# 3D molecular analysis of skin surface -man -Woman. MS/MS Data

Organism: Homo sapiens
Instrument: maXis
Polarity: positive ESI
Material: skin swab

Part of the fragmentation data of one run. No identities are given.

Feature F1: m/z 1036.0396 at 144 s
mz = [115.048,337.656,374.104,545.064,654.257,707.175,832.439,846.828,865.763,921.989,928.273,944.002,945.003,946.015,949.729,973.372,995.145]
relInt = [33,5,9,29,6,5,6,41,14,36,32,100,34,26,36,6,26]

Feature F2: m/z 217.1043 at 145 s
mz = [110.864,145.122,184.822,192.937,196.004,198.155,217.103]
relInt = [17,10,13,11,15,15,100]

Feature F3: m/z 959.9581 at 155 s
mz = [255.138,357.198,425.084,508.317,523.338,527.183,533.784,535.842,535.878,580.686,595.538,645.782,682.925,831.899,847.210,870.947,878.010,899.536,946.161,948.459,957.965,959.957]
relInt = [31,35,32,56,35,28,22,37,21,42,55,23,26,37,16,38,34,35,55,22,48,100]

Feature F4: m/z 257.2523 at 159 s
mz = [103.070,113.962,117.092,131.106,139.051,159.145,163.071,175.154,179.138,179.183,181.048,183.097,184.067,195.884,211.050,213.931,213.978,215.203,219.218,235.042,239.142,239.234]
relInt = [67,61,74,74,68,65,82,54,70,79,63,65,96,63,100,88,72,86,58,44,74,95]

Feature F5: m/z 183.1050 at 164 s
mz = [97.968,121.106,121.962,123.081,125.056,141.962,142.965,151.041,159.971,165.113,167.104]
relInt = [66,47,7,62,66,91,42,50,100,53,68]

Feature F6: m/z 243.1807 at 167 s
mz = [92.879,98.087,105.068,177.132,183.100,201.151,209.118,213.013,222.992,224.916,225.137,227.133,241.107,241.138]
relInt = [49,51,49,40,71,57,58,100,47,60,44,56,49,54]

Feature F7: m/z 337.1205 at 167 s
mz = [119.832,275.128,299.166,320.841,322.254,335.121]
relInt = [11,94,94,70,100,51]

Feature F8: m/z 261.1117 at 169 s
mz = [91.054,108.895,174.990,200.026,201.241,219.101,220.086,259.121,259.253]
relInt = [73,51,67,63,53,82,100,78,49]

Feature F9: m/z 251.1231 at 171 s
mz = [115.962,133.059,144.064,199.090,207.925,209.115,215.138,229.060,249.076,249.115,249.149,251.122]
relInt = [9,33,32,35,19,29,30,38,24,22,26,100]

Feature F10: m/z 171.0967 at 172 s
mz = [125.087,126.028,151.072,155.110,169.088,171.099]
relInt = [30,51,49,64,44,100]

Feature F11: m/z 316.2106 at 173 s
mz = [102.092,123.045,128.108,132.979,133.046,149.056,151.148,179.036,185.081,189.056,194.064,197.081,209.083,221.073,223.158,227.094,253.107,263.086,294.164,297.196,298.319,316.212]
relInt = [25,39,35,4,25,32,33,25,16,32,23,33,20,32,21,100,27,22,34,38,25,79]

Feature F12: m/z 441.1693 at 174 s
mz = [123.041,179.988,211.936,227.139,241.097,241.134,255.138,265.132,304.095,308.151,313.168,323.222,333.170,350.017,357.202,394.097,401.233,420.781,422.371,435.952,438.137,441.175]
relInt = [80,87,96,75,65,95,67,80,80,58,65,47,53,80,73,98,53,62,64,51,47,100]

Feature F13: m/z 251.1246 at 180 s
mz = [86.901,115.958,129.065,141.065,158.110,161.998,176.032,177.039,189.141,190.130,191.943,193.014,209.077,217.058,227.019,227.953,229.072,235.090,244.739,249.112,249.145,251.128]
relInt = [9,8,8,9,8,6,10,9,7,10,6,10,6,7,9,9,18,8,11,14,9,100]

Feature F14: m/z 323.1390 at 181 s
mz = [139.102,157.100,179.069,191.183,207.131,209.080,224.057,237.066,247.058,258.049,262.010,267.268,269.998,272.026,285.279,289.147,297.681,305.029,305.093,307.154,321.121,321.258]
relInt = [49,52,43,72,49,56,51,43,71,49,39,100,66,44,61,47,58,54,54,52,54,48]

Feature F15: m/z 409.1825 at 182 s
mz = [98.972,115.840,181.045,182.083,190.062,193.233,241.070,273.137,278.163,285.275,291.107,293.083,327.182,335.026,358.928,373.077,385.124,391.090,401.457,407.131,407.192,409.187]
relInt = [27,26,19,25,5,11,25,10,21,18,22,15,22,9,18,17,11,26,27,30,33,100]

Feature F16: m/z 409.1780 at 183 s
mz = [107.085,159.967,179.034,209.092,218.076,221.116,257.081,269.138,277.068,287.849,307.111,307.220,338.129,367.210,368.214,369.139,371.176,373.119,383.953,392.297,392.692,409.184]
relInt = [15,14,15,19,14,14,18,18,15,14,18,15,17,16,17,16,19,16,19,19,14,100]

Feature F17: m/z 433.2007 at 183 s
mz = [167.039,168.111,245.072,267.160,295.103,297.097,303.068,306.223,313.718,325.183,340.057,351.131,365.911,367.100,371.237,377.147,409.226,423.194,430.670,431.212]
relInt = [87,100,72,87,72,21,79,96,75,43,75,53,75,66,89,94,94,70,43,72]

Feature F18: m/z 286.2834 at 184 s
mz = [137.137,139.109,143.112,149.058,159.135,181.053,183.088,187.175,189.127,191.111,195.105,198.052,211.088,231.113,251.104,258.142,266.163,267.160,277.098,284.133,284.156,286.281]
relInt = [45,50,47,34,43,47,46,40,36,50,42,48,35,39,29,45,38,48,58,40,39,100]

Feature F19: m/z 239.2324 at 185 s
mz = [91.054,136.086,140.078,141.057,141.836,158.075,163.066,163.839,165.162,174.104,196.916,199.964,205.107,219.103,220.085,227.094,229.099]
relInt = [75,92,89,100,58,58,64,89,89,75,83,96,81,57,64,68,64]

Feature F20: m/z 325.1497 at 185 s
mz = [111.116,116.058,120.906,124.085,135.159,167.003,178.084,265.144,267.271,281.098,285.097,285.277,286.180,286.284,287.103,291.130,303.287,305.144,307.136,313.041,323.150,323.215]
relInt = [41,13,28,33,6,32,38,36,42,35,30,100,9,33,29,51,45,26,50,18,41,18]

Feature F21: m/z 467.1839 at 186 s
mz = [177.076,178.204,214.054,225.104,228.061,241.141,242.081,243.089,251.113,255.113,265.150,267.163,268.805,281.105,281.135,300.087,305.099,364.815,419.174,426.356,451.113,467.185]
relInt = [26,40,36,26,26,41,27,27,26,36,24,64,29,24,34,41,33,33,21,36,26,100]

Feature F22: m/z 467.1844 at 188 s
mz = [107.052,137.028,143.102,165.052,172.119,226.072,237.109,265.140,267.163,283.147,287.154,288.744,289.015,299.145,300.213,307.139,339.107,361.023,369.735,413.194,453.022,467.188]
relInt = [22,17,24,22,19,25,19,21,25,17,17,3,11,14,16,24,13,15,10,23,24,100]

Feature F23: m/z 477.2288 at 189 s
mz = [95.860,126.966,139.126,144.068,151.038,162.827,187.158,194.066,199.081,207.105,209.123,241.063,279.146,292.068,297.145,304.056,321.118,339.151,373.103,423.149,475.131,477.231]
relInt = [26,30,26,25,26,25,26,22,29,29,21,21,24,19,21,20,21,25,18,20,19,100]

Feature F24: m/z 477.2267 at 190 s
mz = [133.048,139.039,149.058,163.969,173.068,179.994,181.051,194.050,210.068,226.141,233.086,249.105,261.101,277.085,295.103,299.152,315.122,329.168,339.129,422.105,459.266,477.227]
relInt = [36,45,30,51,43,38,45,39,38,41,45,38,38,37,30,32,39,52,34,38,32,100]

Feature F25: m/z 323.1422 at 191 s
mz = [107.079,115.048,145.085,189.236,200.031,202.103,225.190,228.082,242.168,246.226,249.111,251.131,253.747,258.077,281.128,285.278,304.147,321.154]
relInt = [39,32,30,27,27,50,32,22,44,25,34,38,27,44,21,100,31,21]

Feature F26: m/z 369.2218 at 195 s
mz = [88.930,136.053,186.984,199.098,222.947,236.114,247.944,267.235,271.085,281.188,289.083,297.155,307.031,307.153,327.077,329.901,346.051,349.083,351.373,367.170,367.210,369.220]
relInt = [37,31,26,37,46,39,30,29,46,37,35,26,29,31,46,43,28,43,49,100,65,70]

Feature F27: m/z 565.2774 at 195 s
mz = [106.043,126.026,136.074,142.831,181.050,187.069,250.889,265.099,265.144,283.143,292.116,307.146,325.046,325.125,417.147,432.233,480.478,528.925,538.784,563.131,563.197,565.279]
relInt = [43,38,34,49,33,33,47,40,33,40,38,38,36,34,37,34,49,38,41,70,37,100]

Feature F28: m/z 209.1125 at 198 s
mz = [125.983,149.058,151.114,151.856,153.092,167.941,169.982,181.120,186.930,189.083,194.072,207.145,207.191,209.115]
relInt = [20,19,24,22,17,21,21,18,20,24,10,28,26,100]

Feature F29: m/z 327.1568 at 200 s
mz = [103.010,122.036,137.059,175.043,182.056,185.157,250.092,251.129,281.933,284.083,285.103,285.277,289.171,290.106,295.151,303.291,307.087,309.190,310.090,311.093,312.190,325.165]
relInt = [49,42,49,46,41,45,41,44,46,57,51,100,43,52,65,43,49,48,52,51,42,65]

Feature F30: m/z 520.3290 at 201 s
mz = [82.081,205.048,251.075,253.082,263.910,268.023,268.173,277.181,283.137,298.048,366.124,392.088,404.413,437.250,444.119,478.125,500.351,503.299,507.504,517.172,517.752,520.324]
relInt = [32,36,43,38,33,36,50,39,37,35,34,35,32,50,47,46,36,67,37,50,36,100]

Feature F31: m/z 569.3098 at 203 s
mz = [151.041,167.065,184.070,220.940,239.121,250.046,281.155,295.121,305.096,343.103,345.090,359.101,399.183,496.247,539.196,545.974,558.213,566.183,566.288,567.319,567.801,569.310]
relInt = [7,7,7,9,8,7,9,7,8,15,7,8,9,8,8,7,9,9,10,32,8,100]

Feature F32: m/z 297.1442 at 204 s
mz = [97.986,109.065,142.076,161.079,178.079,183.137,189.071,192.089,193.139,202.075,211.079,217.099,229.114,237.092,251.104,251.136,257.243,262.135,279.129,281.139,295.141,295.163]
relInt = [40,45,38,42,44,52,46,46,38,45,44,40,42,100,62,38,44,39,60,37,79,45]

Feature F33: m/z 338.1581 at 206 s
mz = [128.110,133.064,137.060,145.028,145.184,164.901,191.105,230.109,235.090,241.125,257.129,288.116,305.084,305.158,322.200,327.181,327.678,328.071,328.168,335.193,335.663,338.162]
relInt = [20,19,20,21,21,19,20,21,18,18,20,20,21,21,22,18,22,25,19,18,21,100]

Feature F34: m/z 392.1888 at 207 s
mz = [135.073,137.061,149.027,162.084,173.079,177.098,186.843,193.081,204.111,213.094,222.781,231.064,247.916,251.072,260.149,285.120,328.194,355.212,361.160,373.103,381.158,392.193]
relInt = [17,18,17,18,19,22,19,16,16,16,25,20,17,21,100,16,19,17,20,16,17,99]

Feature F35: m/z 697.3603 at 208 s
mz = [131.069,135.050,155.007,257.151,269.112,287.056,323.083,343.110,343.833,371.153,397.118,430.047,455.236,471.170,477.564,525.270,558.650,583.649,652.160,661.889,670.937,697.365]
relInt = [32,31,36,29,26,28,28,28,32,29,32,27,33,27,33,27,28,45,38,37,38,100]

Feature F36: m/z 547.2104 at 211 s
mz = [135.078,219.106,226.279,249.108,267.156,284.086,292.065,305.092,307.160,319.163,321.139,350.121,385.128,409.089,435.205,511.309,517.095,519.664,526.972,527.013,544.277,547.210]
relInt = [22,26,31,21,32,20,32,20,23,19,22,34,22,21,25,20,23,34,20,23,37,100]

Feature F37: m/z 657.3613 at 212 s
mz = [136.028,155.074,202.018,217.087,237.087,247.055,267.162,281.058,309.169,336.192,343.106,390.203,393.208,406.713,495.174,572.180,620.224,654.398,655.131,655.358,655.859,657.358]
relInt = [33,36,38,32,30,31,31,43,39,32,36,28,36,29,39,29,28,28,28,100,32,61]

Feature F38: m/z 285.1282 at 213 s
mz = [116.060,119.082,122.075,127.053,142.159,143.083,149.131,158.110,173.149,185.116,191.182,192.108,208.933,210.123,219.197,223.248,230.895,238.060,282.943,283.121,283.151,285.130]
relInt = [20,16,21,22,20,12,16,20,23,16,16,24,25,20,17,22,21,22,14,32,19,100]

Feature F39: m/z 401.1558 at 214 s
mz = [122.972,156.059,179.072,185.114,197.106,205.090,217.091,231.082,247.086,252.132,259.083,260.144,287.042,294.086,305.133,315.077,322.093,351.119,354.031,357.150,382.229,401.158]
relInt = [41,39,41,67,41,41,68,40,39,39,37,46,39,39,46,50,39,39,46,38,39,100]

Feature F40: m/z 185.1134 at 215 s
mz = [97.974,121.869,123.083,129.108,130.967,160.915,163.114,167.145,176.016,177.103,183.094,185.116]
relInt = [7,17,12,19,14,2,12,11,17,14,12,100]

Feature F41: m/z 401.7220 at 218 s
mz = [168.201,179.066,183.059,211.098,233.068,233.111,239.240,247.096,252.124,260.029,271.124,272.152,285.161,343.077,367.218,377.217,381.116,393.201,393.240,394.212,395.248,399.210]
relInt = [40,37,36,43,37,41,40,37,42,44,37,96,46,37,37,42,42,100,47,40,37,80]

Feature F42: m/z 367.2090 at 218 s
mz = [99.045,116.077,121.066,133.094,147.077,161.054,189.091,197.120,207.099,211.088,221.040,223.125,254.160,273.117,289.059,291.124,297.104,304.084,363.103,365.133,365.184,367.212]
relInt = [39,38,39,39,31,31,31,33,31,34,35,32,31,44,25,25,37,34,34,100,77,70]

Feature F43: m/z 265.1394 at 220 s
mz = [91.895,97.064,102.133,105.076,141.053,150.100,173.092,179.170,189.047,193.944,197.198,199.081,201.071,203.060,205.085,207.142,209.118,215.910,223.128,224.092,249.149,265.139]
relInt = [9,13,12,11,11,12,12,12,9,14,10,11,12,10,12,11,10,10,9,12,14,100]

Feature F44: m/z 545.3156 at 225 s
mz = [89.944,125.060,141.145,155.074,185.848,189.093,239.147,316.183,329.103,331.175,343.097,464.257,489.486,506.115,509.335,510.491,527.594,534.782,541.129,541.787,543.187,545.314]
relInt = [34,33,32,34,28,35,30,29,30,34,33,28,32,28,35,31,39,32,34,34,30,100]

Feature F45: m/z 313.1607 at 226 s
mz = [107.047,130.166,131.080,133.059,133.096,134.108,143.107,150.813,152.062,161.099,171.040,197.139,211.065,225.101,262.712,265.030,277.144,277.178,280.131,297.140,310.090,313.163]
relInt = [22,20,17,21,20,22,24,22,22,22,21,28,17,18,23,27,20,22,20,30,19,100]

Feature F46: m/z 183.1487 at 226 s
mz = [80.029,85.052,89.971,97.964,109.069,114.869,123.052,127.022,135.944,140.956,141.957,151.961,155.071,156.138,157.143,159.967,167.070,171.055,172.064,181.045,183.147]
relInt = [6,5,8,6,8,5,5,5,7,8,8,8,6,100,6,5,4,3,7,5,53]

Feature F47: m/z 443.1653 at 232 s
mz = [117.044,151.043,189.025,202.060,205.141,208.080,233.081,256.054,259.086,261.113,263.122,265.150,303.148,336.064,357.089,387.244,390.415,401.165,407.239,425.230,441.208,441.250]
relInt = [46,41,49,40,42,47,91,49,40,100,52,44,53,45,47,50,75,40,47,51,46,79]

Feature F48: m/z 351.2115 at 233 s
mz = [80.019,139.011,162.089,183.110,197.011,210.120,253.139,262.280,277.211,288.832,293.018,293.158,304.053,314.088,314.137,327.174,329.301,335.186,337.017,349.163,349.196,351.211]
relInt = [14,16,13,11,13,11,11,14,13,15,12,12,15,15,15,12,11,12,12,29,29,100]

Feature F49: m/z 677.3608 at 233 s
mz = [223.131,292.180,335.171,367.210,371.225,372.242,435.155,449.234,495.124,532.933,538.960,598.070,602.904,629.228,666.869,672.024,674.372,674.868,674.895,675.399,675.460,677.363]
relInt = [9,9,10,12,12,11,9,9,10,9,10,12,9,10,17,16,16,21,16,20,11,100]

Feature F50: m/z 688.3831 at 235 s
mz = [181.055,191.114,286.109,287.150,299.141,349.196,419.240,464.240,490.592,498.132,528.815,563.213,573.190,586.697,586.745,623.977,677.884,684.887,685.465,685.921,686.417,688.382]
relInt = [70,61,56,68,71,66,57,57,61,62,70,66,62,60,70,63,59,65,67,100,60,93]

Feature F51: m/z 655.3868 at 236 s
mz = [205.085,207.062,265.072,315.122,343.103,351.222,472.242,473.238,491.822,536.915,541.166,590.332,600.117,604.905,607.340,624.032,633.354,637.564,653.227,653.259,653.681,655.386]
relInt = [41,39,43,43,44,68,42,41,40,56,46,44,45,63,42,54,44,42,45,40,59,100]

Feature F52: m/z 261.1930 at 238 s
mz = [115.061,118.990,127.968,134.108,151.006,173.052,177.132,188.110,195.973,197.022,205.135,206.999,210.085,220.085,223.051,223.131,232.151,237.056,243.185,245.153,259.089,261.195]
relInt = [8,8,6,8,8,5,7,9,7,6,6,7,10,8,8,9,6,5,7,5,5,100]

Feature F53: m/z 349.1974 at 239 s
mz = [95.047,118.943,137.053,155.084,194.083,195.166,209.123,210.972,236.147,241.051,251.160,272.065,279.921,293.049,297.069,302.057,307.261,308.064,331.066,331.186,347.168,349.194]
relInt = [50,44,47,38,36,48,44,46,38,37,37,34,34,38,53,44,43,49,40,36,79,100]

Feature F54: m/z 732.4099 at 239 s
mz = [143.109,151.040,162.066,163.063,225.118,270.174,301.113,351.254,375.178,405.117,489.243,491.963,610.571,613.018,636.619,720.262,721.753,729.301,729.932,730.428,730.522,732.407]
relInt = [46,60,41,42,45,48,50,49,46,48,52,44,42,50,42,52,56,49,44,54,43,100]

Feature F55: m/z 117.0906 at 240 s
mz = [90.067,117.091]
relInt = [26,100]

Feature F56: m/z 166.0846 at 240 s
mz = [89.961,112.070,124.069,125.981,138.056,140.055,148.119,166.088]
relInt = [24,33,26,17,88,16,18,100]

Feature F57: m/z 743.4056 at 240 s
mz = [205.045,226.111,315.069,334.410,385.198,444.135,455.214,582.601,598.338,603.505,615.233,637.186,659.402,684.236,704.527,728.656,739.733,740.207,740.245,740.916,741.301,741.411]
relInt = [54,72,62,79,68,50,61,63,74,60,55,51,54,54,52,65,62,59,61,62,50,100]

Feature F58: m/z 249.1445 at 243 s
mz = [81.053,81.984,109.101,130.078,132.170,135.052,135.115,180.922,189.160,211.059,216.094,218.144,238.097,247.118,249.147]
relInt = [29,19,31,29,15,38,33,31,25,36,32,15,27,18,100]

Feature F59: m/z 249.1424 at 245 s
mz = [113.059,115.134,135.055,191.020,191.147,193.969,199.865,211.062,227.064,231.143,247.096,247.149,249.144]
relInt = [5,1,10,9,9,11,10,9,9,10,9,11,100]

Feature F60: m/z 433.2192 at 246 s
mz = [101.956,110.923,133.064,160.078,166.089,185.100,187.112,188.053,197.064,207.130,239.133,285.241,306.146,307.168,327.098,334.083,335.160,348.146,361.178,411.161,417.261,426.928]
relInt = [26,26,53,23,26,26,24,25,24,22,28,23,24,100,34,28,22,24,50,28,34,23]

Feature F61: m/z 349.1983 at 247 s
mz = [112.136,122.021,144.073,174.062,183.064,209.022,221.155,235.089,235.163,251.060,267.101,267.196,273.177,273.762,277.201,284.969,304.088,307.258,333.188,343.866,347.133,349.199]
relInt = [16,12,13,13,13,14,10,15,11,15,11,15,15,10,13,12,13,11,10,14,12,100]

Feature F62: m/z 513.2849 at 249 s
mz = [144.075,193.091,199.114,207.979,221.129,243.141,262.822,263.025,270.835,285.121,300.089,362.416,383.095,451.151,451.235,461.149,462.655,472.571,496.148,510.273,511.151,513.281]
relInt = [53,43,44,43,57,42,44,42,53,52,69,60,57,47,44,43,44,44,53,47,48,100]

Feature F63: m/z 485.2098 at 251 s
mz = [166.091,173.042,173.996,174.199,211.140,222.133,234.066,234.127,285.208,305.238,331.114,344.265,354.990,363.171,365.218,385.867,397.221,401.225,417.505,441.152,482.798,485.215]
relInt = [53,47,36,42,36,32,39,41,32,39,32,35,51,40,42,47,44,36,45,36,42,100]
